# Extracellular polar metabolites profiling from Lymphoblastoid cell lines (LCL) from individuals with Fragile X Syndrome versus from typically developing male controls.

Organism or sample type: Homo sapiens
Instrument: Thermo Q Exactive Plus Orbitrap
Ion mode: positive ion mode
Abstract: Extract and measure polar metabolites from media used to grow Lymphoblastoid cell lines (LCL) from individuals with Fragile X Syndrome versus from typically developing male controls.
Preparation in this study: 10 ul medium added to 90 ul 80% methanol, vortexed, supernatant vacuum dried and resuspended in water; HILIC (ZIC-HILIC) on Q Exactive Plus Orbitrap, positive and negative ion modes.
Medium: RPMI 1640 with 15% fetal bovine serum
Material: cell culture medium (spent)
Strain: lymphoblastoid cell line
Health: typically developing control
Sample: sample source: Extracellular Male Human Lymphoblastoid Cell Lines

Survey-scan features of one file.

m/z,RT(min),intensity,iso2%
161.107,0.42,4.3e4,-
283.175,0.42,2.8e4,-
200.128,0.42,2.6e4,-
147.065,0.42,2.2e4,-
100.112,0.44,4.5e5,-
84.064,0.44,3.5e4,-
113.104,0.44,3.0e4,-
133.086,0.44,2.6e4,-
386.373,0.44,2.1e4,-
201.160,0.47,2.7e4,-
116.144,0.47,2.6e4,-
176.143,0.47,2.5e4,-
680.479,0.47,2.3e4,-
388.253,0.49,2.3e4,-
203.183,0.49,2.2e4,-
232.169,0.52,3.5e4,-
128.071,0.52,3.3e4,-
228.196,0.52,2.6e4,-
149.096,0.52,2.5e4,-
116.053,0.52,2.5e4,-
286.237,0.52,2.4e4,-
159.168,0.54,3.4e4,-
79.022,0.54,2.4e4,-
176.082,0.54,2.2e4,-
131.064,0.56,2.2e4,-
144.121,0.59,3.7e4,-
129.066,0.59,3.3e4,-
134.096,0.59,2.8e4,-
204.223,0.61,2.7e4,-
160.109,0.64,8.3e4,-
114.105,0.64,3.6e4,-
160.152,0.64,2.6e4,-
551.631,0.64,2.6e4,-
206.117,0.64,2.6e4,-
221.074,0.64,2.5e4,-
135.080,0.66,3.2e4,-
231.206,0.66,2.3e4,-
96.064,0.69,2.7e4,-
153.066,0.69,2.2e4,-
132.150,0.71,4.4e4,-
167.081,0.71,2.9e4,-
211.180,0.71,2.5e4,-
88.079,0.73,3.3e4,-
904.828,0.73,3.0e4,-
224.881,0.73,2.9e4,-
130.163,0.76,8.3e4,-
186.112,0.76,3.6e4,-
155.047,0.76,3.3e4,-
206.067,0.76,3.3e4,-
220.169,0.76,2.8e4,-
196.133,0.76,2.6e4,-
236.164,0.76,2.5e4,-
160.133,0.76,2.2e4,-
92.037,0.78,4.1e5,-
131.156,0.78,5.7e4,-
205.108,0.78,3.0e4,-
197.153,0.78,2.3e4,-
208.169,0.78,2.1e4,-
146.081,0.81,3.5e4,-
194.154,0.81,3.2e4,-
121.040,0.81,3.1e4,-
122.060,0.81,3.1e4,-
227.175,0.81,2.3e4,-
145.985,0.83,3.5e4,-
113.060,0.83,3.3e4,-
169.108,0.83,2.7e4,-
283.175,0.83,2.3e4,-
235.180,0.83,2.3e4,-
188.129,0.86,4.1e4,-
182.117,0.86,3.4e4,-
162.907,0.86,3.0e4,-
116.962,0.86,2.7e4,-
105.070,0.86,2.6e4,-
223.169,0.86,2.3e4,-
192.088,0.86,2.3e4,-
112.018,0.88,3.1e4,-
186.124,0.88,2.9e4,-
182.154,0.88,2.9e4,-
526.477,0.88,2.1e4,-
200.128,0.90,3.3e4,-
163.123,0.90,2.9e4,-
90.092,0.93,4.1e5,-
130.154,0.93,9.2e4,-
93.041,0.93,3.4e4,-
156.102,0.93,3.1e4,-
241.179,0.93,2.7e4,-
195.138,0.93,2.7e4,-
210.149,0.93,2.0e4,-
131.165,0.95,5.2e4,-
158.129,0.95,4.0e4,-
217.104,0.95,3.8e4,-
184.133,0.95,3.4e4,-
187.144,0.95,3.3e4,-
206.103,0.95,3.3e4,-
144.121,0.95,3.1e4,-
222.149,0.95,3.0e4,-
100.087,0.95,2.7e4,-
205.086,0.95,2.7e4,-
153.066,0.95,2.5e4,-
166.123,0.98,3.7e4,-
